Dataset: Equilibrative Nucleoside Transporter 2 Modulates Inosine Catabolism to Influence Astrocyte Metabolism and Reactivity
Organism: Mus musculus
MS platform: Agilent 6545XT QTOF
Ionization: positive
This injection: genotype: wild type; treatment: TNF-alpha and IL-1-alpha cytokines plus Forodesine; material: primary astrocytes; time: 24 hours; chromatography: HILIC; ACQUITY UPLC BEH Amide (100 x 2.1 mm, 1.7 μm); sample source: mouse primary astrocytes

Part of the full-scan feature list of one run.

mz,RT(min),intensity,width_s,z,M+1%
70.066,0.11,4.1e2,23,-,-
127.074,0.11,2.9e2,4,-,-
83.998,0.17,2.6e2,7,-,-
290.883,0.18,3.0e2,16,-,-
195.122,0.18,3.0e2,4,-,-
55.054,0.18,2.9e2,9,-,-
123.054,0.21,3.4e2,7,-,-
78.956,0.23,3.4e2,5,-,-
146.925,0.24,2.5e2,3,-,-
180.978,0.26,3.4e2,18,-,-
183.101,0.26,2.9e2,10,-,-
124.076,0.28,3.5e2,3,-,-
393.285,0.28,3.4e2,11,-,-
90.111,0.28,2.9e2,3,-,-
127.074,0.29,3.4e2,11,-,-
143.117,0.29,3.3e2,5,-,-
78.956,0.32,3.3e2,5,-,-
117.110,0.36,2.8e2,5,-,-
183.102,0.39,3.6e2,7,-,-
123.054,0.41,3.2e2,3,-,-
393.285,0.41,2.9e2,4,-,-
251.981,0.42,2.7e2,4,-,-
155.107,0.43,2.7e2,4,-,-
125.071,0.45,3.9e2,37,-,-
141.091,0.51,2.3e2,3,-,-
122.096,0.51,2.7e2,9,-,-
399.346,0.52,3.7e2,22,-,-
74.096,0.53,4.2e2,26,-,-
84.996,0.53,2.7e2,5,-,-
195.137,0.55,3.1e2,11,-,-
288.288,0.56,3.2e2,22,-,-
391.283,0.56,3.8e2,5,-,-
139.094,0.56,3.2e2,19,-,-
70.065,0.59,3.1e2,6,-,-
124.076,0.61,4.1e2,2,-,-
122.096,0.61,2.5e2,4,-,-
180.979,0.62,4.1e2,11,-,-
153.091,0.65,4.0e2,9,-,-
70.065,0.67,4.3e2,9,-,-
109.064,0.69,3.3e2,8,-,-
247.003,0.72,4.7e2,42,-,-
139.051,0.72,2.8e2,5,-,-
180.979,0.73,4.1e2,4,-,-
183.102,0.73,3.3e2,4,-,-
290.883,0.76,3.8e2,18,-,-
117.110,0.79,4.2e2,20,-,-
83.999,0.79,3.4e2,9,-,-
675.260,0.81,1.1e3,2,-,-
85.910,0.81,3.6e2,6,-,-
123.055,0.81,2.7e2,3,-,-
195.122,0.81,2.6e2,2,-,-
659.285,0.81,1.1e3,2,-,-
752.402,0.81,7.3e2,2,-,-
115.076,0.81,5.1e2,4,-,-
702.211,0.81,4.6e2,3,-,-
77.038,0.81,4.5e2,27,-,-
703.212,0.81,4.4e2,2,-,-
153.138,0.81,3.8e2,3,-,-
149.024,0.82,1.1e3,3,-,-
281.050,0.82,9.5e2,2,-,-
628.192,0.82,9.4e2,3,1,53
207.031,0.82,7.5e2,2,-,-
445.118,0.82,6.5e2,3,-,-
480.156,0.82,6.3e2,2,-,-
167.055,0.82,5.9e2,2,-,-
399.346,0.82,4.1e2,4,-,-
776.229,0.82,3.4e2,3,-,-
139.094,0.82,3.1e2,11,-,-
297.082,0.83,1.3e3,3,-,-
502.315,0.83,1.3e3,2,-,-
313.273,0.83,1.3e3,2,-,-
485.288,0.83,1.0e3,2,-,-
113.060,0.83,9.2e2,3,-,-
355.284,0.83,7.7e2,2,-,-
355.069,0.83,4.8e2,2,-,-
149.045,0.83,4.5e2,2,-,-
91.054,0.84,9.1e2,3,-,-
292.201,0.84,7.9e2,2,-,-
107.086,0.84,6.7e2,3,-,-
397.201,0.84,4.2e2,2,-,-
295.117,0.84,3.7e2,2,-,-
485.964,0.85,1.2e3,11,-,-
719.929,0.85,1.1e3,11,-,-
957.887,0.85,7.6e2,10,-,-
489.958,0.85,7.6e2,12,-,-
604.943,0.85,7.4e2,12,-,-
840.905,0.85,7.0e2,10,-,-
602.946,0.85,5.3e2,10,-,-
251.999,0.86,1.0e3,17,-,-
372.976,0.86,7.2e2,11,-,-
955.890,0.86,7.2e2,8,-,-
838.907,0.86,7.0e2,10,-,-
1076.866,0.86,5.7e2,7,-,-
1072.872,0.86,5.2e2,11,-,-
1191.851,0.86,3.6e2,6,-,-
836.911,0.86,2.7e2,6,-,-
1193.847,0.86,2.7e2,6,-,-
387.192,0.86,1.0e3,3,-,-
253.996,0.86,6.6e2,13,-,-
842.902,0.86,3.7e2,9,-,-
228.195,0.87,3.8e2,5,-,-
953.892,0.87,2.7e2,3,-,-
1074.869,0.89,8.1e2,10,-,-
959.884,0.89,5.1e2,13,-,-
606.940,0.89,4.7e2,10,-,-
304.299,0.91,5.0e2,2,-,-
122.096,0.91,3.5e2,16,-,-
725.920,0.92,6.7e2,10,-,-
1078.864,0.92,3.3e2,7,-,-
273.166,0.93,1.3e3,2,-,-
432.279,0.93,1.3e3,2,-,-
476.305,0.93,1.2e3,1,-,-
59.049,0.93,1.2e3,5,-,-
520.331,0.93,8.3e2,2,-,-
228.268,0.93,7.7e2,2,-,-
564.357,0.93,6.1e2,2,-,-
289.162,0.93,5.2e2,3,-,-
344.227,0.94,9.8e2,9,-,-
327.200,0.94,6.7e2,13,-,-
349.181,0.94,6.0e2,3,-,-
84.996,0.94,4.1e2,4,-,-
393.208,0.94,3.7e2,3,-,-
158.996,0.95,5.5e2,4,-,-
371.227,0.95,2.3e2,3,-,-
143.018,0.96,1.1e3,4,-,-
101.008,0.96,1.0e3,4,-,-
179.937,0.96,4.3e2,2,-,-
83.998,0.96,3.5e2,7,-,-
305.157,0.96,1.1e3,6,-,-
473.263,0.96,8.6e2,9,-,-
163.959,0.96,5.9e2,8,-,-
434.312,0.96,4.6e2,13,-,-
141.110,0.97,6.3e2,6,-,-
144.015,0.97,3.8e2,5,-,-
138.910,0.98,3.6e2,7,-,-
175.152,1.00,3.6e2,11,-,-
194.117,1.01,1.2e3,13,-,-
72.081,1.01,4.8e2,6,-,-
203.222,1.02,8.1e2,7,-,-
158.165,1.02,4.5e2,14,-,-
129.138,1.03,6.2e2,10,-,-
146.164,1.04,7.8e2,9,-,-
95.060,1.04,3.3e2,9,-,-
165.054,1.04,3.1e2,4,-,-
104.107,1.05,6.4e2,19,-,-
85.910,1.05,3.4e2,6,-,-
141.138,1.05,3.1e2,2,-,-
254.009,1.05,3.9e2,4,-,-
222.112,1.06,3.7e2,13,-,-
124.086,1.07,3.7e2,7,-,-
225.131,1.08,6.3e2,14,-,-
129.101,1.09,6.2e2,17,-,-
116.071,1.09,3.1e2,9,-,-
490.920,1.09,2.4e2,6,-,-
118.032,1.10,3.6e2,9,-,-
147.988,1.10,3.2e2,5,-,-
300.201,1.11,5.3e2,3,-,-
168.011,1.11,3.1e2,9,-,-
163.040,1.11,2.7e2,4,-,-
368.015,1.12,7.8e2,3,-,-
202.179,1.12,5.9e2,14,-,-
177.112,1.12,5.4e2,10,-,-
139.087,1.12,4.6e2,12,-,-
81.045,1.12,4.2e2,6,-,-
157.096,1.13,1.3e3,3,-,-
348.031,1.13,5.4e2,4,-,-
283.949,1.13,4.6e2,5,-,-
105.953,1.13,4.5e2,16,-,-
386.083,1.14,8.5e2,5,-,-
138.938,1.14,5.1e2,5,-,-
82.052,1.14,3.2e2,3,-,-
227.223,1.15,1.2e3,15,-,-
139.050,1.15,4.0e2,9,-,-
255.181,1.15,5.9e2,3,-,-
726.880,1.17,5.3e2,21,-,-
223.977,1.18,5.6e2,8,-,-
228.195,1.20,4.2e2,11,-,-
166.061,1.20,4.1e2,6,-,-
425.362,1.20,4.0e2,6,-,-
155.107,1.20,4.8e2,6,-,-
251.981,1.20,2.9e2,5,-,-
109.101,1.21,8.2e2,18,-,-
111.044,1.21,6.2e2,10,-,-
427.376,1.21,6.0e2,26,-,-
373.937,1.21,5.3e2,13,-,-
391.908,1.21,3.1e2,4,-,-
139.972,1.22,6.9e2,10,-,-
183.101,1.22,5.2e2,18,-,-
728.878,1.22,4.4e2,19,-,-
389.911,1.22,3.9e2,3,-,-
490.919,1.22,3.7e2,3,-,-
391.283,1.22,3.2e2,7,-,-
117.091,1.22,3.0e2,5,-,-
59.049,1.23,1.1e3,7,-,-
375.934,1.23,4.9e2,20,-,-
157.943,1.23,4.6e2,8,-,-
485.963,1.23,3.9e2,7,-,-
747.810,1.23,2.6e2,3,-,-
167.107,1.24,1.3e3,10,-,-
88.112,1.24,5.9e2,4,-,-
101.041,1.24,5.5e2,3,-,-
208.169,1.24,4.6e2,5,-,-
255.193,1.24,4.0e2,6,-,-
142.091,1.24,3.8e2,2,-,-
492.916,1.24,3.7e2,16,-,-
211.133,1.24,3.7e2,21,-,-
277.179,1.24,3.3e2,2,-,-
79.054,1.25,1.2e3,5,-,-
83.050,1.25,1.2e3,5,-,-
151.130,1.25,8.5e2,4,-,-
317.173,1.25,6.8e2,3,-,-
109.064,1.25,6.5e2,8,-,-
165.146,1.25,5.3e2,4,-,-
55.989,1.25,5.0e2,5,-,-
168.138,1.25,4.5e2,4,-,-
172.111,1.25,3.6e2,3,-,-
193.142,1.25,3.5e2,3,-,-
180.138,1.25,3.2e2,4,-,-
235.019,1.25,1.1e3,7,-,-
113.060,1.25,1.0e3,9,-,-
461.042,1.25,7.0e2,5,-,-
161.107,1.25,6.0e2,4,-,-
153.091,1.25,5.5e2,24,-,-
203.976,1.25,3.9e2,5,-,-
193.122,1.25,3.7e2,7,-,-
166.122,1.25,3.4e2,3,-,-
316.321,1.25,2.4e2,4,-,-
237.195,1.26,1.3e3,5,-,-
124.086,1.26,1.2e3,8,-,-
372.139,1.26,1.2e3,3,-,-
115.076,1.26,9.8e2,7,-,-
134.096,1.26,9.8e2,4,-,-
102.127,1.26,8.8e2,5,-,-
159.059,1.26,8.3e2,5,-,-
118.013,1.26,7.0e2,7,-,-
226.157,1.26,6.8e2,4,-,-
135.104,1.26,6.0e2,4,-,-
191.154,1.26,5.1e2,3,-,-
227.157,1.26,4.0e2,3,-,-
313.161,1.26,3.5e2,3,-,-
106.065,1.27,1.3e3,4,-,-
120.081,1.27,1.2e3,5,-,-
178.158,1.27,1.2e3,5,-,-
288.288,1.27,9.4e2,8,-,-
176.875,1.27,7.4e2,5,-,-
178.122,1.27,6.8e2,5,-,-
84.003,1.27,6.8e2,6,-,-
140.106,1.27,6.4e2,3,-,-
182.153,1.27,6.3e2,3,-,-
248.051,1.27,6.2e2,3,-,-
55.054,1.27,5.9e2,19,-,-
374.944,1.27,4.9e2,3,-,-
155.070,1.27,4.6e2,24,-,-
179.107,1.27,4.5e2,8,-,-
346.125,1.27,4.5e2,2,-,-
329.157,1.27,4.3e2,6,-,-
270.978,1.27,4.0e2,2,-,-
214.144,1.27,3.5e2,3,-,-
222.149,1.27,3.4e2,4,-,-
178.873,1.27,3.2e2,3,-,-
390.918,1.27,3.0e2,2,-,-
154.123,1.28,1.3e3,4,-,-
198.148,1.28,1.3e3,3,-,-
81.070,1.28,1.2e3,6,-,-
101.060,1.28,1.0e3,9,-,-
128.107,1.28,1.0e3,3,-,-
212.143,1.28,9.9e2,5,-,-
139.075,1.28,9.3e2,7,-,-
170.117,1.28,7.8e2,5,-,-
102.091,1.28,7.2e2,5,-,-
181.123,1.28,6.1e2,8,-,-
131.070,1.28,5.0e2,5,-,-
175.122,1.28,3.8e2,3,-,-
224.200,1.28,3.8e2,4,-,-
269.137,1.28,3.8e2,6,-,-
205.133,1.28,3.7e2,4,-,-
90.091,1.28,3.4e2,3,-,-
172.096,1.28,3.1e2,2,-,-
95.086,1.29,1.2e3,9,-,-
281.160,1.29,1.2e3,2,-,-
131.082,1.29,1.1e3,2,-,-
110.060,1.29,1.1e3,5,-,-
99.044,1.29,1.0e3,16,-,-
198.125,1.29,1.0e3,4,-,-
169.085,1.29,8.5e2,18,-,-
265.130,1.29,7.2e2,2,-,-
141.091,1.29,6.7e2,11,-,-
96.080,1.29,5.1e2,7,-,-
180.102,1.29,4.4e2,4,-,-
171.102,1.29,2.3e2,5,-,-
526.290,1.30,1.4e3,2,-,-
147.988,1.30,1.3e3,2,-,-
349.182,1.30,1.3e3,2,-,-
528.306,1.30,1.2e3,2,-,-
445.287,1.30,1.2e3,2,-,-
87.044,1.30,1.0e3,2,-,-
95.060,1.30,1.0e3,3,-,-
78.034,1.30,9.4e2,2,-,-
228.116,1.30,9.4e2,3,-,-
169.133,1.30,9.1e2,2,-,-
692.403,1.30,8.9e2,2,-,-
489.314,1.30,8.3e2,2,-,-
249.135,1.30,8.3e2,3,-,-
295.154,1.30,8.2e2,3,-,-
96.044,1.30,8.0e2,4,-,-
299.207,1.30,7.9e2,2,-,-
285.228,1.30,7.5e2,2,-,-
423.274,1.30,7.1e2,2,-,-
85.065,1.30,7.0e2,7,-,-
98.006,1.30,7.0e2,3,-,-
272.975,1.30,7.0e2,4,-,-
107.085,1.30,6.7e2,17,-,-
533.339,1.30,6.4e2,2,-,-
171.988,1.30,6.0e2,4,-,-
100.952,1.30,5.8e2,5,-,-
112.076,1.30,5.3e2,10,-,-
135.081,1.30,4.4e2,12,-,-
242.285,1.30,3.5e2,2,-,-
295.226,1.30,3.3e2,2,-,-
159.082,1.30,1.3e3,2,-,-
98.060,1.30,1.2e3,4,-,-
524.273,1.30,1.1e3,2,-,-
299.985,1.30,1.0e3,4,-,-
131.027,1.30,1.0e3,2,-,-
496.338,1.30,9.9e2,2,-,-
114.057,1.30,9.2e2,2,-,-
168.065,1.30,8.2e2,2,-,-
56.049,1.30,7.6e2,2,-,-
171.149,1.30,7.2e2,2,-,-
127.086,1.30,5.8e2,2,-,-
172.144,1.30,5.6e2,3,-,-
116.071,1.30,3.8e2,4,-,-
251.126,1.30,3.2e2,7,-,-
163.042,1.31,1.3e3,2,-,-
75.001,1.31,1.1e3,2,-,-
109.050,1.31,9.3e2,2,-,-
145.032,1.31,9.0e2,2,-,-
75.027,1.31,7.2e2,2,-,-
154.086,1.31,2.8e2,9,-,-
680.423,1.32,1.3e3,2,2,68
702.435,1.32,1.2e3,2,2,57
526.332,1.32,1.0e3,2,-,-
199.054,1.32,9.0e2,3,-,-
504.317,1.32,8.4e2,2,-,-
285.097,1.32,8.1e2,4,-,-
138.938,1.32,7.6e2,4,-,-
724.448,1.32,7.1e2,2,2,76
182.190,1.32,7.1e2,3,-,-
168.011,1.32,6.5e2,2,-,-
105.954,1.32,4.6e2,8,-,-
518.327,1.32,4.1e2,2,-,-
318.298,1.32,3.2e2,3,-,-
253.201,1.33,6.2e2,5,-,-
746.462,1.33,5.7e2,2,-,-
140.937,1.33,2.4e2,3,-,-
222.112,1.34,5.4e2,35,-,-
250.988,1.34,4.8e2,10,-,-
103.955,1.35,1.1e3,6,-,-
158.027,1.35,9.0e2,4,-,-
200.139,1.35,7.8e2,5,-,-
115.076,1.35,6.3e2,15,-,-
139.050,1.35,4.5e2,12,-,-
132.065,1.35,3.9e2,6,-,-
157.085,1.35,4.2e2,9,-,-
247.112,1.35,4.0e2,2,-,-
267.145,1.35,3.8e2,4,-,-
584.355,1.36,6.7e2,4,2,68
100.040,1.36,6.1e2,16,-,-
146.081,1.36,5.2e2,7,-,-
425.362,1.36,3.7e2,17,-,-
716.432,1.36,3.5e2,3,-,-
206.101,1.37,9.1e2,6,-,-
562.342,1.37,5.6e2,6,2,72
93.070,1.37,5.1e2,58,-,-
518.318,1.37,5.0e2,4,-,-
672.406,1.37,4.7e2,5,2,83
88.076,1.37,3.1e2,9,-,-
628.381,1.38,7.6e2,4,2,60
606.368,1.38,7.4e2,4,2,81
269.159,1.38,5.4e2,4,-,-
208.170,1.38,4.5e2,3,-,-
540.329,1.38,4.4e2,4,-,-
313.185,1.38,3.9e2,3,-,-
228.193,1.38,3.0e2,2,-,-
413.264,1.38,2.8e2,3,-,-
244.190,1.39,1.1e3,3,-,-
198.185,1.39,8.6e2,3,-,-
227.165,1.39,6.5e2,2,-,-
114.091,1.39,5.9e2,14,-,-
650.394,1.39,5.7e2,5,2,77
694.420,1.39,4.7e2,4,2,73
209.154,1.39,4.0e2,4,-,-
203.139,1.39,2.9e2,4,-,-
193.121,1.39,2.8e2,3,-,-
137.097,1.40,4.6e2,10,-,-
144.065,1.40,5.8e2,8,-,-
110.060,1.40,4.2e2,4,-,-
223.976,1.40,4.2e2,11,-,-
59.049,1.40,3.2e2,5,-,-
179.106,1.40,3.0e2,4,-,-
